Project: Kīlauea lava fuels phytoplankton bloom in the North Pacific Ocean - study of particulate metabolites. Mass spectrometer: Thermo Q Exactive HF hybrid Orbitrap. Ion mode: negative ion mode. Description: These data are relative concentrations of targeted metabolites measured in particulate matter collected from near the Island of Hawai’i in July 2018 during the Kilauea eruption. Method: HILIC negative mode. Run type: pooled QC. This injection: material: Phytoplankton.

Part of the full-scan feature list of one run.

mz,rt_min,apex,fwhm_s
163.0427,10.90,7.8e4,10
766.0053,10.90,7.7e4,9
622.9982,10.90,6.8e4,12
766.6712,10.90,6.4e4,8
411.9838,10.90,5.2e4,13
838.0075,10.91,2.7e5,13
497.6594,10.91,2.3e5,7
330.4817,10.91,2.2e5,11
462.9900,10.91,2.0e5,9
694.0028,10.91,2.0e5,8
364.8895,10.91,1.9e5,6
695.9995,10.91,1.8e5,11
500.3234,10.91,1.8e5,7
732.0003,10.91,1.8e5,7
356.9833,10.91,1.7e5,11
233.9242,10.91,1.7e5,7
676.3353,10.91,1.6e5,7
268.9017,10.91,1.5e5,8
303.9802,10.91,1.4e5,11
659.9981,10.91,1.4e5,9
835.3445,10.91,1.1e5,11
765.3398,10.91,1.1e5,7
516.6589,10.91,1.0e5,8
803.3377,10.91,9.9e4,9
346.8793,10.91,9.7e4,7
127.9425,10.91,9.4e4,12
246.9825,10.91,9.4e4,15
460.9930,10.91,9.1e4,12
407.9893,10.91,8.5e4,16
94.9300,10.91,7.7e4,16
461.9922,10.91,7.4e4,14
641.6643,10.91,7.1e4,14
605.6634,10.91,6.8e4,7
260.7612,10.91,6.7e4,10
550.6621,10.91,6.3e4,8
587.9964,10.91,5.9e4,9
604.9971,10.91,5.9e4,20
410.6522,10.91,5.7e4,8
481.3223,10.91,5.6e4,8
693.3365,10.93,2.3e5,7
838.6725,10.93,2.2e5,11
783.0066,10.93,1.6e5,9
496.9941,10.93,1.5e5,7
659.3324,10.93,1.5e5,7
128.5152,10.93,1.4e5,7
553.3248,10.93,1.3e5,7
331.4804,10.93,1.3e5,13
106.9217,10.93,1.2e5,15
552.6604,10.93,1.1e5,12
345.1314,10.93,1.1e5,7
802.6713,10.93,1.0e5,9
785.6704,10.93,8.8e4,11
381.4885,10.93,7.5e4,8
252.9739,10.93,7.5e4,8
445.3219,10.93,7.0e4,7
729.0052,10.93,6.5e4,7
178.9489,10.93,5.8e4,20
176.9519,10.93,4.9e4,7
82.9530,10.95,3.1e5,5
123.9483,10.95,3.0e5,12
203.0558,10.95,2.7e5,6
499.6571,10.95,2.0e5,12
836.6758,10.95,1.8e5,15
328.4846,10.95,1.7e5,17
355.9849,10.95,1.5e5,11
658.6674,10.95,1.3e5,6
500.9885,10.95,1.1e5,11
784.3393,10.95,1.1e5,8
209.9337,10.95,9.8e4,10
227.7001,10.95,9.6e4,11
132.9137,10.95,8.5e4,11
606.3291,10.95,8.5e4,9
444.6568,10.95,7.2e4,5
800.6752,10.95,6.6e4,9
256.9666,10.95,6.5e4,9
697.9975,10.95,5.3e4,8
125.9455,10.96,3.3e5,13
695.3334,10.96,2.8e5,10
498.9916,10.96,2.7e5,8
836.0096,10.96,2.3e5,12
258.7643,10.96,1.8e5,10
93.9220,10.96,1.3e5,8
692.6704,10.96,1.1e5,7
695.0012,10.96,1.0e5,7
801.3410,10.96,8.7e4,14
133.2807,10.96,8.2e4,10
551.3293,10.96,8.1e4,11
513.9958,10.96,7.8e4,8
554.6567,10.96,7.0e4,8
834.0133,10.96,6.8e4,15
95.9191,10.96,6.7e4,15
598.4933,10.96,6.7e4,10
786.3337,10.96,6.4e4,7
568.9940,10.96,5.2e4,8
256.7673,10.98,2.6e5,9
131.2745,10.98,1.9e5,11
130.5036,10.98,1.8e5,11
254.7703,10.98,1.7e5,8
129.2686,10.98,1.6e5,9
128.5153,10.98,1.6e5,5
